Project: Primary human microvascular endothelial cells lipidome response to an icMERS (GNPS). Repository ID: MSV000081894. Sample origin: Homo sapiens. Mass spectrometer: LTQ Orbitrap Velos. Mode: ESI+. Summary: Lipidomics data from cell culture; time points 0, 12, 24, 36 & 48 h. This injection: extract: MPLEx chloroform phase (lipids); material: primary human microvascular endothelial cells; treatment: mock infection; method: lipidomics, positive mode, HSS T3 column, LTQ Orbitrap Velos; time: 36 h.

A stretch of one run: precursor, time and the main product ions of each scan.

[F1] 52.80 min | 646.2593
364.3134 22
548.7577 12
586.3817 11
589.5395 12
590.5900 12
610.6705 9
627.7162 34
628.6990 100
629.5353 31
637.5351 10

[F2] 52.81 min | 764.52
184.0737 100
227.2012 32
239.2377 3
255.2325 25
283.2637 32
313.2743 3
354.2792 2
579.5336 3
623.5045 87

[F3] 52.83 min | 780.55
146.9822 59
184.0738 16
575.5041 34
597.4858 100
721.4788 63
780.5520 40

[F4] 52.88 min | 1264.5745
309.3352 100
311.2677 12
574.8012 17
690.5903 13
732.9588 12
782.7657 49
783.7092 13
793.7076 16
852.4905 10
1247.4116 14

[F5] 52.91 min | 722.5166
184.0704 100
185.0727 22
359.2817 23
361.2878 17
362.2516 55
364.2780 77
597.5569 8
598.5464 11
662.4479 6
704.5483 23

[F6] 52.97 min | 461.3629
83.1052 9
99.1068 47
113.1342 8
141.1238 77
149.0130 20
155.1135 66
289.1049 100
303.1700 77
307.2057 47
321.2141 38

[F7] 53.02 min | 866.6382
184.0383 20
227.1104 2
297.2919 4
653.7540 3
680.7077 5
681.7064 100
781.7079 2
806.8714 4
808.7147 50
849.1439 3

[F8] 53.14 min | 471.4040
89.0323 4
117.0594 2
135.0022 49
201.1287 5
247.1437 33
359.2406 100

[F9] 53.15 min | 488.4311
149.1293 9
222.2397 4
250.2742 9
268.2969 8
327.3481 7
350.1403 3
413.5037 4
432.3335 7
470.4729 100
471.3690 90

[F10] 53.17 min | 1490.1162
732.6464 88
746.6803 12
758.6799 100
772.7114 13
915.8805 4
941.6897 5
1431.1685 5

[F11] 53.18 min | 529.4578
179.1927 4
310.3051 5
328.3939 12
412.5046 100
471.4720 5
473.4820 13
494.5923 4
510.5849 14
511.5291 57
512.5179 11

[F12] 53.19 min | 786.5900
125.0000 3
184.0737 100
185.0773 23
186.0780 11
